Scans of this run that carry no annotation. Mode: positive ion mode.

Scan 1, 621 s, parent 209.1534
70.065:38 / 86.096:59 / 98.059:44 / 120.044:15 / 127.112:35 / 144.138:19 / 154.073:29 / 169.076:20 / 179.106:17 / 183.149:24 / 190.032:54 / 193.076:17 / 193.122:24 / 194.130:18 / 209.153:100

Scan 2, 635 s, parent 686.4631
107.085:5 / 111.043:3 / 119.085:100 / 120.089:10 / 129.054:5 / 133.065:3 / 135.080:34 / 136.083:3 / 147.065:2 / 226.253:37 / 227.256:5 / 272.258:20 / 273.261:3 / 281.138:9 / 415.211:46 / 416.215:14

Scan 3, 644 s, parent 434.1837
119.085:27 / 166.039:100 / 233.076:51 / 300.111:38

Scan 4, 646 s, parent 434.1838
119.086:50 / 135.081:30 / 166.039:100 / 233.076:65 / 300.114:54

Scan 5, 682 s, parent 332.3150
74.060:4 / 118.086:5 / 122.081:13 / 332.316:100

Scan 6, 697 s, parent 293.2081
165.017:5 / 293.208:100

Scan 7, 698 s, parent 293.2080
89.060:5 / 253.088:6 / 293.208:100

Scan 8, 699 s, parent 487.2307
142.938:23 / 313.273:10 / 314.277:5 / 367.283:8 / 407.273:7 / 487.230:100

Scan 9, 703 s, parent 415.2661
117.092:6 / 119.085:13 / 175.132:6 / 415.267:100

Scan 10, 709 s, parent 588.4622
95.085:7 / 109.101:5 / 266.284:100 / 267.287:19 / 312.290:100 / 313.292:20

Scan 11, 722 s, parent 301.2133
86.096:5 / 240.231:8 / 254.284:14 / 301.214:100

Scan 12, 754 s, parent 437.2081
167.997:10 / 177.002:12 / 186.008:12 / 195.012:17 / 204.981:19 / 217.053:12 / 222.991:14 / 235.064:14 / 251.075:8 / 253.075:9 / 261.043:34 / 270.102:10 / 279.054:31 / 279.106:22 / 297.065:24 / 298.132:37 / 307.138:75 / 437.208:100

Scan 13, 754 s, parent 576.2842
149.023:3 / 186.007:3 / 195.012:3 / 214.039:3 / 223.044:5 / 242.070:4 / 251.075:8 / 261.043:3 / 279.107:5 / 301.141:100 / 302.144:10 / 307.138:6 / 427.070:3 / 437.209:40 / 437.710:21 / 438.211:7 / 483.133:3 / 539.195:3

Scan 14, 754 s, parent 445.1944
105.033:21 / 149.023:36 / 164.964:15 / 193.993:17 / 202.999:12 / 210.968:9 / 220.954:23 / 222.024:22 / 238.964:14 / 250.056:54 / 259.061:13 / 278.088:80 / 279.089:10 / 287.093:9 / 306.119:100 / 307.121:11 / 324.979:12 / 351.089:12

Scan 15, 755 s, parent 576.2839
149.023:3 / 186.007:2 / 195.013:3 / 214.038:3 / 223.044:4 / 242.070:4 / 251.075:6 / 261.043:3 / 279.106:5 / 298.132:2 / 301.141:100 / 302.144:9 / 307.138:6 / 427.070:2 / 437.208:37 / 437.710:20 / 438.211:6 / 539.196:3

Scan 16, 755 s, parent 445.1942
105.033:29 / 149.023:32 / 193.993:15 / 197.081:11 / 202.998:16 / 210.969:9 / 220.952:14 / 222.024:16 / 238.964:13 / 250.056:46 / 259.061:14 / 278.087:70 / 287.091:9 / 306.118:100 / 307.120:11 / 324.981:13 / 351.087:12 / 413.031:8

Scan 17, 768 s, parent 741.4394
683.432:2 / 741.439:100

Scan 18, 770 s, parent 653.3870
375.251:26 / 376.254:7 / 595.383:4 / 596.389:1 / 653.387:100

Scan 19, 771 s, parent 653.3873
375.250:25 / 376.255:5 / 595.381:4 / 653.386:100

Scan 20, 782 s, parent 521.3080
156.040:3 / 169.047:2 / 196.133:11 / 214.144:12 / 309.326:54 / 310.331:5 / 463.304:9 / 464.306:3 / 521.308:100

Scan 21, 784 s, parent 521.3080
196.133:10 / 214.144:17 / 309.327:42 / 310.331:5 / 463.303:9 / 521.308:100

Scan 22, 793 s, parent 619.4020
561.398:7 / 562.399:2 / 619.403:100

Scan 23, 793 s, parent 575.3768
301.141:12 / 517.371:11 / 518.376:4 / 575.376:100

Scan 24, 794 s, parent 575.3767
301.140:5 / 517.371:11 / 518.376:3 / 575.375:100

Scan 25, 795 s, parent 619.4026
337.023:4 / 561.399:7 / 619.403:100

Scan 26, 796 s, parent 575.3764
297.241:2 / 301.140:7 / 517.372:12 / 518.373:3 / 575.375:100

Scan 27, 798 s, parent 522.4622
241.191:100 / 242.194:12 / 282.280:38 / 283.283:5 / 522.462:84

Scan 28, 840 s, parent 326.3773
186.221:31 / 326.377:100

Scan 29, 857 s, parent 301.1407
81.070:6 / 95.085:15 / 97.101:4 / 109.101:7 / 301.141:100

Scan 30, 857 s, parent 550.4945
196.134:15 / 214.144:28 / 215.147:5 / 337.358:72 / 338.362:16 / 550.494:100

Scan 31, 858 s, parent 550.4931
196.133:15 / 214.144:23 / 337.358:75 / 338.361:16 / 550.493:100

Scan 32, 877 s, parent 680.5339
115.086:4 / 231.142:12 / 350.258:72 / 350.759:30 / 351.260:8 / 351.300:2 / 353.266:100 / 354.269:16 / 359.263:2 / 387.243:3 / 515.396:34 / 515.897:21 / 516.399:9

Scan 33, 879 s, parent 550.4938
241.191:96 / 242.194:13 / 310.311:35 / 311.314:8 / 550.494:100

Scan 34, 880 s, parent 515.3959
71.085:4 / 85.101:5 / 95.085:3 / 112.028:24 / 131.001:12 / 223.049:18 / 231.143:35 / 240.148:4 / 295.194:14 / 313.206:12 / 313.273:4 / 331.216:8 / 350.258:100 / 350.760:40 / 351.261:11 / 387.243:17 / 405.252:5 / 515.396:31

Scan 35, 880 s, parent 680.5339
231.143:13 / 350.258:80 / 350.759:33 / 351.261:9 / 353.266:100 / 354.269:17 / 359.263:2 / 387.242:3 / 515.396:30 / 515.898:20 / 516.400:7

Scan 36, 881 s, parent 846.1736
350.258:100 / 350.760:43 / 351.261:11 / 351.762:2 / 352.257:2 / 359.264:3 / 515.396:37 / 515.898:23 / 516.398:9 / 516.901:2 / 680.534:2

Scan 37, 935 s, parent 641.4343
117.090:4 / 641.434:100

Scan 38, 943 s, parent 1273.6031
581.243:15 / 582.247:4 / 637.305:100 / 638.309:34 / 639.311:6 / 1273.602:49

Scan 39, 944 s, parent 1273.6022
581.242:14 / 582.246:4 / 637.305:100 / 638.309:33 / 639.311:7 / 1273.603:36

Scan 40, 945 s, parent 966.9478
525.183:3 / 581.242:36 / 582.246:10 / 637.305:100 / 638.309:42 / 639.310:8 / 648.294:3 / 654.331:5 / 659.286:81 / 660.289:30 / 661.293:5 / 966.946:75

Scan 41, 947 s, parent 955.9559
525.181:3 / 581.243:30 / 582.246:9 / 583.247:2 / 637.305:100 / 638.309:36 / 639.312:8

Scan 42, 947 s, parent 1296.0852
637.306:4 / 638.309:2 / 659.287:100 / 659.789:3 / 660.291:36 / 661.294:8 / 974.931:2 / 977.436:16 / 977.937:16 / 978.438:10 / 978.941:4 / 1292.575:4 / 1293.080:7 / 1293.581:8 / 1294.087:5 / 1296.086:31

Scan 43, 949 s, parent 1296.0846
637.306:3 / 659.288:100 / 659.790:3 / 660.292:34 / 661.295:7 / 977.436:17 / 977.937:18 / 978.440:11 / 978.938:4 / 1292.573:3 / 1293.082:5 / 1293.584:6 / 1294.087:4 / 1294.584:3 / 1296.087:36

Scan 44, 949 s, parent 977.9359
637.305:5 / 659.288:100 / 660.292:35 / 661.296:8 / 974.428:3 / 974.932:7 / 975.435:5 / 975.937:3 / 977.938:80

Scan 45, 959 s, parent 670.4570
115.086:7 / 117.091:6 / 142.026:8 / 667.979:4 / 670.453:100

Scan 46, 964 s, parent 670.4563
115.087:9 / 117.091:4 / 142.026:4 / 667.977:5 / 670.455:100

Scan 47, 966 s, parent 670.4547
115.087:9 / 142.025:3 / 670.455:100

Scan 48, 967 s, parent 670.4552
115.086:11 / 142.027:6 / 652.472:6 / 670.454:100

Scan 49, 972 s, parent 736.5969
245.159:4 / 378.289:42 / 378.791:20 / 379.292:6 / 381.297:100 / 382.301:19 / 557.442:21 / 557.945:14 / 558.445:6

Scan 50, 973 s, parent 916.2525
378.290:100 / 378.791:46 / 379.293:13 / 379.794:3 / 557.443:51 / 557.945:35 / 558.445:14 / 558.949:4 / 736.598:4 / 737.099:4 / 737.600:2

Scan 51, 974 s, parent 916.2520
378.289:100 / 378.791:46 / 379.293:12 / 379.795:3 / 380.287:2 / 557.443:46 / 557.945:31 / 558.446:13 / 558.947:4 / 736.599:3 / 737.097:4

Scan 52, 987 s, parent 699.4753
117.091:6 / 563.504:30 / 696.996:5 / 699.476:100

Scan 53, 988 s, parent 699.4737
117.091:7 / 175.133:3 / 563.503:17 / 696.997:6 / 697.497:5 / 699.474:100

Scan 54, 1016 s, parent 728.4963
117.092:6 / 164.008:6 / 175.132:3 / 589.519:13 / 726.016:7 / 726.512:12 / 728.496:100

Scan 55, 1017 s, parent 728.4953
117.092:5 / 164.008:5 / 175.134:3 / 589.519:16 / 726.021:7 / 726.515:12 / 728.497:100

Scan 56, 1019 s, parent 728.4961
117.090:3 / 164.008:3 / 589.520:12 / 726.018:6 / 726.510:10 / 728.495:100

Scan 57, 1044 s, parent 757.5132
117.091:6 / 175.132:4 / 195.003:26 / 755.038:10 / 755.542:7 / 757.516:100

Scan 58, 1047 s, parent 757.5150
117.091:4 / 175.135:3 / 195.003:20 / 755.038:8 / 755.543:7 / 757.517:100

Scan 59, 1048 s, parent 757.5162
117.091:5 / 195.003:24 / 755.038:8 / 755.538:7 / 757.516:100

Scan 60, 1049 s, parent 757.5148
117.091:4 / 195.002:23 / 755.036:10 / 755.541:8 / 757.517:100

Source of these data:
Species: Burkholderia
Instrument: impact
Time: 48 h
Medium: LB
Strain: Burkholderia cenocepacia K56-2
Extract: ethyl acetate
Data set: Burkholderia trimethoprim LB
